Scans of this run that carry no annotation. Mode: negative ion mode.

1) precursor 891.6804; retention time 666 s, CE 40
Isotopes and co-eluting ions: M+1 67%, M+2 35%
x = np.array([85.1059, 301.7831, 484.2680, 532.6329, 699.5616, 741.6060, 765.0941, 831.6594])
height = np.array([112, 188, 133, 113, 1000, 548, 116, 640])

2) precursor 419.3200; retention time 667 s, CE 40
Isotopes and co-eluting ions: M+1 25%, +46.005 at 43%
x = np.array([59.0126, 128.1589, 255.2344, 301.7935, 337.2351, 412.1484])
height = np.array([1000, 170, 323, 332, 189, 208])

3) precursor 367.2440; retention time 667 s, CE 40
x = np.array([59.0128, 61.9873, 174.9905, 202.9878, 217.0022, 301.7828])
height = np.array([783, 1000, 648, 862, 951, 903])

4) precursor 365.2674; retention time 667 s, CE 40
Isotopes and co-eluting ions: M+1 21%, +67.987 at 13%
x = np.array([59.0127, 90.1121, 135.8483, 200.2148, 254.1741, 283.2642, 297.1538, 301.8005, 365.2669])
height = np.array([229, 56, 63, 64, 53, 1000, 119, 76, 222])

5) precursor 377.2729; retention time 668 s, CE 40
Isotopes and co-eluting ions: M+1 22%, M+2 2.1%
x = np.array([54.2567, 54.6917, 72.9284, 107.6510, 122.5987, 126.6131, 160.2397, 183.7632, 218.0761])
height = np.array([803, 841, 978, 881, 868, 868, 878, 761, 1000])

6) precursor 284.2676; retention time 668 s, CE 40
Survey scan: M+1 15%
x = np.array([278.8624, 284.2674])
height = np.array([23, 1000])

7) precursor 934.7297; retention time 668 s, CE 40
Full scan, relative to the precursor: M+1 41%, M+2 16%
x = np.array([288.9894, 301.7865, 340.9578, 651.4963, 742.6075, 874.7054])
height = np.array([253, 557, 298, 288, 1000, 267])

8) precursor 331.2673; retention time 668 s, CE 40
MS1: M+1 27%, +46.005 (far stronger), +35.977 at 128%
x = np.array([60.9740, 76.9688, 167.0321, 295.2447, 301.8000, 313.2574, 331.2673])
height = np.array([41, 74, 56, 173, 46, 228, 1000])

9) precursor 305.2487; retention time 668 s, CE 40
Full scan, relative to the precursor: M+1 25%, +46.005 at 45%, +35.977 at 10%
x = np.array([59.0125, 72.9921, 79.9563, 107.9150, 141.0160, 164.2154, 165.8198, 280.8635, 301.8010, 305.2484])
height = np.array([723, 65, 114, 57, 451, 46, 52, 53, 133, 1000])

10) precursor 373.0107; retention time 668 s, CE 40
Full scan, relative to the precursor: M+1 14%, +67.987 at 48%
x = np.array([59.0124, 127.0000, 141.0158, 249.1732, 301.7952, 331.2677])
height = np.array([848, 1000, 755, 111, 194, 195])

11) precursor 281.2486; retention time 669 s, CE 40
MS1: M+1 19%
x = np.array([281.1742, 281.2485, 281.3436])
height = np.array([8, 1000, 7])

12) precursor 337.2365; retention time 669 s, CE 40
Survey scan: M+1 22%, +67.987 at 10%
x = np.array([59.0126, 95.9513, 96.9592, 189.1720, 255.2326, 263.0791, 301.7860, 337.2387])
height = np.array([217, 41, 115, 43, 1000, 45, 71, 177])

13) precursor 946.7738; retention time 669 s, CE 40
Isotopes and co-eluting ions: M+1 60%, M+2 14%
x = np.array([81.9185, 181.1495, 298.3604, 301.8002, 548.6573, 762.5176])
height = np.array([553, 492, 781, 1000, 631, 622])

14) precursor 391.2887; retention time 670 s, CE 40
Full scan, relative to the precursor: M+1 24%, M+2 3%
x = np.array([59.0125, 331.2690])
height = np.array([1000, 21])

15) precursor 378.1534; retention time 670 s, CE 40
x = np.array([61.9870, 192.1162, 220.1460, 221.1542, 236.1053, 284.1724, 293.1757, 301.7808, 360.1455, 378.1536])
height = np.array([1000, 136, 372, 401, 410, 64, 172, 83, 112, 539])

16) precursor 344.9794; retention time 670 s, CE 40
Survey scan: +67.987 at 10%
x = np.array([59.0127, 76.0822, 112.9846, 127.0003, 272.7376, 301.7848])
height = np.array([451, 170, 1000, 927, 178, 261])

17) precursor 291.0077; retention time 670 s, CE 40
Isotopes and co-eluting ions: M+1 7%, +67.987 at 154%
x = np.array([59.0126, 61.9871, 79.9560, 126.9999, 140.8179, 141.0157, 168.7899, 211.1707, 248.2839])
height = np.array([1000, 130, 145, 871, 47, 396, 48, 57, 45])

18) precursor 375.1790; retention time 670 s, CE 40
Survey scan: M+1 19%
x = np.array([59.0128, 71.0127, 125.0087, 127.0006, 169.9959, 192.1148, 193.1602, 220.1470, 221.1542, 236.1048, 243.2024, 293.1752, 301.7975])
height = np.array([154, 158, 142, 202, 166, 150, 182, 387, 896, 1000, 137, 687, 168])

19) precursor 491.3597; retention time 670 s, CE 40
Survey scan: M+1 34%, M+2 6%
x = np.array([55.1324, 59.0127, 86.3513, 93.0171, 125.6115, 144.4325, 301.7971, 304.5526])
height = np.array([462, 442, 459, 472, 512, 623, 1000, 571])

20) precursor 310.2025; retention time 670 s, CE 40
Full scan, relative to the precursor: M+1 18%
x = np.array([61.9872, 83.0887, 98.0236, 248.2025, 264.1591, 266.2134, 301.8047, 310.2066])
height = np.array([40, 34, 1000, 120, 42, 141, 51, 92])

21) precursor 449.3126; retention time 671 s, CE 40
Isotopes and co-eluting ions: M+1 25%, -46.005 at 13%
x = np.array([59.0129, 150.0923, 269.9870, 301.7636, 301.8070, 327.3027])
height = np.array([294, 267, 291, 492, 1000, 257])

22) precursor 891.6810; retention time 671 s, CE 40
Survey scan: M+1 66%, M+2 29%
x = np.array([63.0387, 92.0010, 301.7948, 344.3662, 421.4373, 699.5596, 741.6100, 831.6565])
height = np.array([160, 200, 355, 174, 198, 1000, 438, 650])

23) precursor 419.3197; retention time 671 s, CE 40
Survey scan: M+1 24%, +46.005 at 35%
x = np.array([59.0126, 67.9180, 150.0847, 301.7986, 382.0788])
height = np.array([1000, 131, 133, 305, 168])

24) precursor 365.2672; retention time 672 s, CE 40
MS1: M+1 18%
x = np.array([59.0128, 65.9067, 75.9903, 283.2646, 301.8040, 365.2705])
height = np.array([212, 51, 45, 1000, 69, 346])

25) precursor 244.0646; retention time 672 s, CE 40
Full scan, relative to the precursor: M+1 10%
x = np.array([59.0125, 60.9743, 61.9872, 66.0913, 76.9691, 115.9194, 138.9513, 166.0323, 184.0426, 201.9493])
height = np.array([1000, 36, 51, 24, 26, 115, 44, 54, 330, 25])

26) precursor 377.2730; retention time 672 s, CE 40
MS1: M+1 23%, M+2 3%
x = np.array([56.3689, 69.4341, 77.6313, 140.3647, 246.3314, 301.7908])
height = np.array([411, 423, 428, 441, 434, 1000])

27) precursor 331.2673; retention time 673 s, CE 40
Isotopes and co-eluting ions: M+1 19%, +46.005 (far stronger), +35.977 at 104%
x = np.array([76.9689, 112.9846, 148.1727, 167.0307, 295.2461, 301.7852, 313.2574, 331.2676])
height = np.array([74, 92, 40, 37, 157, 189, 248, 1000])

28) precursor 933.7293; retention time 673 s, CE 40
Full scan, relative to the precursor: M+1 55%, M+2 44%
x = np.array([221.9726, 242.8047, 273.1986, 301.7933, 567.0859, 604.8696, 623.6905, 741.6111, 781.5116, 873.7021])
height = np.array([115, 103, 134, 253, 124, 123, 119, 1000, 125, 172])

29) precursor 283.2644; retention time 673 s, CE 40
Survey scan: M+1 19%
x = np.array([59.0125, 283.2643])
height = np.array([7, 1000])

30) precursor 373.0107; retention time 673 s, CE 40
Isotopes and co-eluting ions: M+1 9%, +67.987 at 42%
x = np.array([56.9407, 59.0125, 71.9132, 81.9927, 127.0001, 141.0157, 301.7921, 306.2971, 331.2694])
height = np.array([83, 1000, 79, 90, 937, 722, 170, 82, 172])

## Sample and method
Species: Homo sapiens; Rickettsia parkeri
Acquired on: Thermo Q Exactive HF hybrid Orbitrap
Strain: A549
Material: A549 cells
Time: 4 days
Treatment: Rickettsia parkeri infection
Project: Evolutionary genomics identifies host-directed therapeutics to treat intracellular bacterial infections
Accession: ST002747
